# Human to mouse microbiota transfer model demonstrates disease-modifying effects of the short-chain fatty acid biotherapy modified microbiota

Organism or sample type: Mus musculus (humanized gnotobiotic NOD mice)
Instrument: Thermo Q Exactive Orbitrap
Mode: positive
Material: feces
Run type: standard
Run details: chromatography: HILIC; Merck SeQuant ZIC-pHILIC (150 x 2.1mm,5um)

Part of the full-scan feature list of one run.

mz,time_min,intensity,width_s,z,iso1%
151.0968,5.83,7.1e6,36,1,7
105.0336,5.83,1.7e6,27,-,-
323.1226,5.88,1.3e6,57,-,-
118.0652,5.89,1.2e6,36,-,-
138.0916,5.94,6.8e6,120,-,-
121.0650,5.95,1.6e7,101,-,-
122.0683,6.00,1.5e6,77,-,-
322.1189,6.08,5.5e6,59,-,-
225.0762,6.08,2.3e6,46,-,-
207.0657,6.11,1.1e6,45,-,-
276.1960,6.14,2.4e6,68,-,-
276.7281,6.36,1.3e6,44,-,-
119.0493,6.44,1.3e7,10,1,8
194.0817,6.45,1.1e7,10,1,13
132.1021,6.45,2.1e6,13,1,9
128.1072,6.45,1.3e6,10,-,-
174.1129,6.47,1.2e7,10,1,9
156.1023,6.47,1.7e6,9,-,-
196.0951,6.47,1.2e6,10,-,-
340.7614,6.48,2.0e7,55,-,-
470.3707,6.48,4.5e6,265,-,-
228.1795,6.48,2.5e6,101,1,12
454.3475,6.51,7.4e6,908,1,17
266.0722,6.51,1.1e6,9,-,-
144.9824,6.53,2.8e6,63,-,-
159.0920,6.53,1.5e6,37,-,-
146.9806,6.53,1.4e6,61,-,-
696.5384,6.53,1.1e6,40,-,-
239.1394,6.55,1.8e6,20,-,-
387.2492,6.55,1.5e6,60,-,-
340.2598,6.56,4.9e7,55,1,10
453.3442,6.56,2.7e7,287,-,-
227.1759,6.56,1.9e7,29,-,-
679.5116,6.56,1.2e7,101,1,39
204.1024,6.58,5.5e7,11,1,13
186.0918,6.59,8.9e6,11,1,15
266.1717,6.69,1.8e6,10,-,-
471.3742,6.69,1.3e6,35,-,-
180.0660,6.72,7.7e6,6,-,-
105.0336,6.72,1.5e6,9,-,-
266.1250,6.73,5.6e8,10,1,12
150.0775,6.73,3.3e7,11,1,6
223.0461,6.73,1.9e7,10,1,9
260.1312,6.73,5.6e6,7,-,-
85.0257,6.73,3.5e6,9,-,-
205.0360,6.73,3.4e6,10,-,-
110.0602,6.75,2.0e7,30,1,11
701.4944,6.75,2.9e6,8,1,37
177.0406,6.75,2.4e6,10,-,-
117.0547,6.75,2.0e6,9,-,-
240.0725,6.75,1.0e6,8,-,-
260.1857,6.76,2.8e9,7,1,14
85.0283,6.76,2.0e7,6,1,6
282.1674,6.76,4.1e6,5,-,-
245.0284,6.76,3.9e6,7,-,-
201.1127,6.76,3.8e6,8,-,-
100.1118,6.76,2.8e6,5,-,-
225.1214,6.76,2.2e6,15,-,-
99.0796,6.76,2.0e6,6,-,-
102.0912,6.76,2.0e6,8,-,-
144.1018,6.76,1.5e6,8,-,-
266.0959,6.78,4.6e6,9,-,-
99.0805,6.78,1.9e6,5,-,-
92.0428,6.78,1.1e6,9,-,-
157.0355,6.79,2.0e8,7,1,4
120.0479,6.81,3.8e6,21,-,-
651.7983,6.81,1.3e6,22,-,-
190.0503,6.82,6.8e6,10,-,-
101.0032,6.82,2.4e6,10,-,-
157.0488,6.82,1.6e6,5,-,-
100.1123,6.82,1.4e6,5,-,-
96.0477,6.82,1.1e6,9,-,-
203.1395,6.84,1.8e7,19,1,11
471.3739,6.84,1.3e6,5,-,-
260.2326,6.85,2.9e6,4,-,-
325.1221,6.85,1.9e6,11,-,-
123.0925,6.85,1.7e6,9,-,-
123.0461,6.87,5.3e6,8,-,-
124.0526,6.87,4.5e6,9,-,-
123.0388,6.87,4.0e6,7,-,-
123.0677,6.87,3.7e6,8,-,-
123.0190,6.87,1.5e6,6,-,-
453.8462,6.87,1.2e6,9,-,-
201.0697,6.87,1.0e6,7,-,-
123.0554,6.90,6.9e8,9,1,7
369.1560,6.92,9.6e6,9,1,22
269.0899,6.92,9.3e6,16,1,15
304.3001,6.92,7.8e6,53,1,27
225.0762,6.92,5.0e6,11,1,12
96.0444,6.93,2.2e6,4,-,-
384.1920,6.93,1.5e6,14,1,27
291.0723,6.93,1.4e6,19,-,-
247.0813,6.93,1.1e6,15,-,-
188.0710,6.95,6.1e6,16,-,-
205.0976,6.95,4.7e6,16,-,-
207.0656,6.95,2.2e6,11,-,-
285.0642,6.95,1.1e6,19,-,-
247.1080,6.96,1.6e8,16,1,15
159.0920,6.96,4.6e6,13,1,14
130.0650,6.96,3.5e6,16,1,13
264.1343,6.96,1.0e6,9,-,-
201.1028,6.98,7.7e6,16,-,-
229.0976,6.98,5.8e6,15,1,15
138.0916,6.98,5.1e6,54,1,11
247.1347,6.99,1.2e6,8,-,-
124.0970,7.01,2.3e6,9,-,-
107.0704,7.01,1.7e6,9,-,-
96.0445,7.03,9.7e6,10,1,7
300.2899,7.06,1.3e6,49,-,-
170.1179,7.06,1.1e6,13,-,-
121.0650,7.07,1.1e7,58,-,-
188.1286,7.07,1.2e6,16,-,-
246.2041,7.15,2.2e6,14,-,-
177.1026,7.17,1.8e6,4,-,-
112.0871,7.17,1.4e6,7,-,-
85.0286,7.20,4.3e6,12,-,-
246.1698,7.21,6.4e8,14,1,13
272.1648,7.21,4.7e7,33,1,18
187.0972,7.21,1.6e6,15,-,-
246.1489,7.24,4.4e6,15,-,-
122.0682,7.24,1.2e6,45,-,-
246.1909,7.29,4.3e6,13,-,-
209.0926,7.31,1.9e6,12,-,-
239.1394,7.40,1.3e6,161,-,-
144.9824,7.45,2.8e6,77,1,5
263.1029,7.48,1.6e6,23,1,19
777.6943,7.58,2.0e6,30,-,-
150.0778,7.61,6.0e6,15,1,7
139.0505,7.61,1.1e6,18,-,-
252.1095,7.71,3.8e6,15,1,11
276.7281,7.72,1.3e6,69,-,-
134.0814,7.84,3.9e6,14,1,6
202.1808,7.84,3.7e6,24,-,-
124.0395,7.84,2.4e6,15,1,8
146.9806,7.84,1.2e6,72,-,-
214.0912,7.90,1.0e6,46,-,-
144.9277,7.93,1.0e6,69,-,-
187.0581,7.97,8.3e6,14,-,-
232.1917,7.98,6.6e6,4,-,-
232.1160,8.01,7.7e6,5,-,-
232.2485,8.01,3.4e6,6,-,-
232.1922,8.08,1.5e7,4,-,-
351.2507,8.08,1.1e6,15,-,-
144.1015,8.09,2.8e6,17,-,-
275.2044,8.09,1.5e6,29,-,-
463.3034,8.09,1.4e6,7,-,-
232.1545,8.11,2.9e9,17,1,12
85.0278,8.11,1.9e7,16,1,5
475.3274,8.11,1.0e6,18,-,-
173.0813,8.12,4.9e6,21,-,-
232.1299,8.14,1.8e7,17,-,-
232.1994,8.14,1.4e7,5,-,-
102.0907,8.14,2.9e6,18,-,-
232.1155,8.15,1.4e7,5,-,-
254.1369,8.15,1.7e6,15,-,-
232.1852,8.17,1.8e7,14,1,12
233.1815,8.17,3.4e6,15,-,-
701.4982,8.18,1.6e6,19,-,-
351.2508,8.18,1.4e6,9,-,-
232.1927,8.20,1.9e7,6,-,-
232.2124,8.20,2.4e6,14,-,-
274.2013,8.22,9.3e6,29,-,-
226.0967,8.23,1.6e6,13,-,-
268.0568,8.25,2.1e6,14,-,-
262.0486,8.25,1.7e6,13,-,-
136.0759,8.26,1.1e7,15,1,11
178.0867,8.26,1.1e7,14,1,12
246.0738,8.26,8.1e6,16,-,-
85.0285,8.26,7.8e6,6,-,-
206.0819,8.26,4.0e6,13,1,14
323.1974,8.26,1.2e6,13,-,-
224.0922,8.28,1.2e8,14,1,11
182.0817,8.28,1.2e7,14,1,11
116.0704,8.29,1.6e6,14,-,-
165.0547,8.31,2.1e6,15,-,-
232.1096,8.33,3.1e6,5,-,-
134.0603,8.45,1.1e6,16,-,-
268.1044,8.68,1.9e6,16,1,12
338.1450,8.73,1.9e6,13,1,16
179.1183,8.78,6.0e6,16,-,-
113.0599,9.03,1.1e7,16,1,6
131.0705,9.03,5.8e6,14,1,7
171.0632,9.03,5.4e6,15,1,7
192.1042,9.03,1.3e6,15,1,11
101.0598,9.03,1.2e6,14,-,-
149.0812,9.05,1.2e7,14,1,7
130.1593,9.08,1.5e7,41,1,9
150.1128,9.09,4.2e6,15,1,7
290.1389,9.14,2.0e6,13,1,15
218.1217,9.19,2.1e6,18,-,-
100.1005,9.21,1.3e6,12,-,-
100.1231,9.21,1.1e6,5,-,-
218.1389,9.22,3.3e8,14,1,11
85.0286,9.22,1.7e6,13,-,-
136.0620,9.24,4.0e6,14,-,-
218.1043,9.25,1.3e6,4,-,-
192.0522,9.29,1.4e6,23,-,-
218.1101,9.29,1.1e6,15,-,-
141.1137,9.30,6.6e6,24,1,7
263.1029,9.30,2.3e6,18,-,-
100.1176,9.30,1.3e6,42,-,-
276.7282,9.32,1.8e6,139,-,-
144.0658,9.35,2.1e7,14,1,6
373.2336,9.37,1.6e7,121,1,21
171.1132,9.38,3.5e6,397,-,-
100.1067,9.40,1.1e6,11,-,-
100.1006,9.46,1.3e6,19,-,-
166.0728,9.51,3.4e6,14,1,7
100.1051,9.56,1.3e6,28,-,-
231.0768,9.61,2.4e6,28,1,16
246.1340,9.62,3.4e6,14,1,13
100.1122,9.65,1.5e8,77,1,7
100.1232,9.69,1.6e6,11,1,5
311.2001,9.69,1.0e6,78,1,17
100.1190,9.70,1.4e6,57,-,-
100.1053,9.78,1.0e6,23,-,-
167.0377,9.93,1.1e7,14,1,5
100.1012,9.93,1.1e6,9,-,-
104.0707,9.96,1.5e6,118,-,-
137.0270,10.09,4.3e6,13,1,7
119.0164,10.10,1.1e6,13,-,-
100.1240,10.13,1.2e6,15,-,-
228.0983,10.23,2.3e6,16,1,14
112.0507,10.25,6.3e6,15,1,5
130.0501,10.48,2.0e7,12,1,6
239.1064,10.56,1.4e6,14,1,11
104.0707,10.58,1.9e6,51,1,6
302.2442,10.68,2.0e6,16,-,-
151.1444,10.69,1.0e8,11,1,7
528.4127,10.71,1.9e6,18,1,35
192.1387,10.75,1.8e7,43,1,15
168.9464,10.75,2.1e6,399,-,-
248.1836,10.79,4.6e6,7,-,-
318.9001,10.79,1.2e6,129,-,-
248.2058,10.80,1.3e6,11,-,-
248.1222,10.82,9.7e6,14,-,-
248.1700,10.82,8.8e6,9,-,-
85.0286,10.82,5.6e6,8,-,-
248.2585,10.82,1.3e6,15,-,-
189.0764,10.82,1.2e6,16,-,-
248.1488,10.85,1.4e9,14,1,12
291.0711,10.85,2.2e6,14,-,-
307.0434,10.85,1.3e6,12,-,-
269.0880,10.85,1.3e6,16,-,-
248.1755,10.88,1.0e7,11,1,12
248.1069,10.88,6.8e6,11,-,-
248.1981,10.88,6.8e6,6,-,-
85.0257,10.88,1.3e6,16,-,-
137.0459,10.90,1.6e6,17,-,-
104.0707,10.98,2.1e6,10,-,-
274.9106,11.01,1.4e6,268,-,-
248.1707,11.03,2.0e6,5,-,-
118.0864,11.06,2.8e6,15,1,7
786.1648,11.12,1.2e6,17,1,41
152.0709,11.20,8.8e6,16,1,10
135.0443,11.20,7.7e6,15,1,9
234.0775,11.20,7.3e6,191,1,9
250.0514,11.20,1.4e6,29,1,7
139.0505,11.22,2.9e6,15,1,6
171.1021,11.27,1.2e6,13,-,-
206.1393,11.28,2.5e6,13,-,-
189.1127,11.28,1.3e6,13,1,10
211.0947,11.30,2.2e6,13,-,-
127.0729,11.52,1.8e6,15,1,6
138.0552,11.57,3.8e6,23,1,8
238.0939,11.59,5.3e6,15,-,-
260.0756,11.60,5.1e6,16,-,-
212.0955,11.62,7.5e7,221,1,8
222.0976,11.63,2.5e7,18,1,10
244.0795,11.63,1.5e7,19,-,-
144.0658,11.63,3.0e6,18,-,-
126.0551,11.63,1.7e6,18,-,-
155.0542,11.63,1.2e6,15,-,-
230.0833,11.63,1.0e6,18,1,11
204.0871,11.65,4.5e7,18,1,9
186.0766,11.65,1.3e7,18,1,10
239.1041,11.65,1.1e6,12,-,-
260.0539,11.67,2.6e6,18,1,9
248.0938,11.68,1.4e6,18,-,-
245.0830,11.68,1.4e6,18,1,19
181.0646,11.73,1.4e6,14,1,7
194.1181,11.92,3.0e6,293,-,-
166.1230,11.98,8.6e6,33,1,12
173.0425,12.00,4.2e6,22,1,7
262.1652,12.21,3.3e6,27,1,14
171.0962,12.21,1.2e6,21,-,-
170.0928,12.25,1.5e7,20,-,-
225.0874,12.33,2.6e6,12,-,-
100.1121,12.33,2.4e6,15,-,-
252.1090,12.37,1.3e6,25,1,11
224.1285,12.56,2.4e6,306,-,-
332.0757,12.60,8.6e6,24,-,-
333.0790,12.67,1.0e6,23,-,-
116.0708,12.72,1.5e6,14,-,-
128.9537,12.84,1.0e7,450,1,2
143.0934,12.86,2.1e6,13,-,-
143.0725,12.86,1.8e6,13,-,-
100.1121,12.86,1.7e6,49,-,-
143.0817,12.89,2.9e8,13,1,6
144.0789,12.89,2.1e6,13,-,-
351.2507,12.91,2.1e6,216,-,-
234.9181,12.94,2.2e6,368,-,-
97.9914,12.94,1.3e6,54,-,-
298.1147,12.98,1.0e8,17,1,13
162.1127,13.00,1.2e8,13,1,7
166.0725,13.00,2.0e7,18,1,7
146.1178,13.00,5.2e6,12,1,8
175.0581,13.06,1.5e7,15,1,7
385.1291,13.06,7.7e6,17,1,17
144.1022,13.11,4.9e6,13,1,8
97.9914,13.45,1.1e6,11,-,-
162.0765,13.57,1.1e7,13,1,5
144.0658,13.57,2.6e6,14,-,-
217.0687,13.65,3.6e6,13,1,10
97.9914,13.65,1.3e6,13,-,-
104.0707,13.70,1.6e7,16,1,5
114.0552,13.75,4.3e6,18,1,8
132.0658,13.76,1.6e7,17,1,6
154.0478,13.80,1.0e6,15,-,-
205.0688,14.04,1.7e7,15,1,7
183.0868,14.04,2.1e6,14,1,6
221.0426,14.05,1.2e6,15,1,9
272.1649,14.18,5.3e6,74,1,20
147.0655,14.42,1.0e6,12,1,8
169.0475,14.44,3.1e6,14,1,7
130.1593,14.66,3.0e6,44,1,9
112.0506,14.82,2.6e6,20,-,-
308.0646,14.84,4.9e6,19,1,11
162.0765,15.01,3.9e6,14,1,4
122.0814,15.43,8.6e6,18,1,5
349.0547,15.61,1.5e6,17,1,13
176.1286,15.81,1.0e6,25,-,-
324.1292,15.85,4.9e7,12,1,13
329.0846,15.85,2.4e7,12,1,15
205.0712,15.85,2.0e7,12,1,8
307.1027,15.85,2.0e7,12,1,12
250.0514,15.85,2.7e6,81,1,10
540.1731,15.85,2.6e6,11,1,19
103.0390,15.86,9.2e6,12,1,4
345.0585,15.86,5.9e6,12,1,15
85.0282,15.88,2.2e6,12,1,6
288.0935,15.89,1.1e7,87,1,13
187.0606,15.89,1.1e6,12,1,11
310.0755,15.91,1.2e6,26,-,-
118.0613,16.00,5.2e6,14,1,3
144.9277,16.89,1.5e6,209,-,-
268.8935,17.74,1.1e6,292,-,-
202.9222,17.75,1.5e6,279,-,-
162.9294,17.99,1.3e6,272,-,-
97.9914,18.03,2.4e6,318,-,-
142.9389,18.76,1.8e6,45,-,-
262.8883,18.76,1.2e6,29,-,-
106.0864,18.80,6.1e6,32,1,5
104.0707,18.80,1.0e6,238,-,-
164.9209,18.83,1.5e6,97,-,-
297.1085,19.85,2.5e6,40,-,-
340.7613,19.97,2.1e7,791,-,-
276.7283,20.09,1.4e6,620,-,-
128.1072,20.13,4.1e6,23,1,8
145.1338,20.14,1.1e8,23,1,7
340.2597,20.14,4.9e7,793,1,10
387.2491,20.38,1.3e6,866,1,29
154.0866,20.65,5.0e6,54,1,11
119.0494,20.65,3.7e6,52,-,-
104.1071,20.70,2.3e6,20,-,-
136.0650,20.70,1.6e6,40,-,-
136.0941,20.73,1.2e6,26,-,-
202.9222,20.75,1.6e6,474,-,-
136.0576,20.75,1.3e6,14,1,11
136.0902,20.75,1.1e6,20,-,-
268.8937,20.76,1.0e6,285,-,-
136.0846,20.86,1.2e6,45,-,-
166.0899,20.91,1.2e6,514,-,-
136.0759,20.92,1.6e8,57,1,9
146.1655,20.92,1.5e6,194,1,10
162.9295,20.99,1.6e6,476,-,-
136.0942,21.08,1.0e6,6,1,9
139.0182,21.16,3.2e6,724,-,-
147.1132,22.25,1.0e6,16,1,7
189.1351,23.96,1.8e7,25,1,7
174.0766,23.99,1.0e6,43,-,-
153.1106,24.01,4.1e6,163,-,-
255.0978,24.09,9.5e7,47,1,13
123.0555,24.11,3.7e7,49,1,7
152.1073,24.32,4.0e7,174,-,-
121.0650,24.32,1.2e7,169,1,9
97.9915,24.71,4.5e6,408,-,-
212.0872,26.12,1.1e6,10,-,-
97.9915,26.70,4.6e6,37,-,-
250.0515,26.73,1.8e6,179,-,-
97.9915,26.91,4.2e6,19,-,-
234.0775,27.07,5.0e6,197,1,8
333.1471,27.07,1.0e6,8,1,22
317.1727,27.08,3.8e6,8,1,19
196.9550,27.10,2.0e6,9,-,-
104.0708,27.10,1.3e6,18,-,-
183.0658,27.12,2.4e6,11,1,11
221.1178,27.12,1.7e6,10,-,-
312.2174,27.12,1.5e6,10,1,20
165.0551,27.13,3.0e6,10,1,11
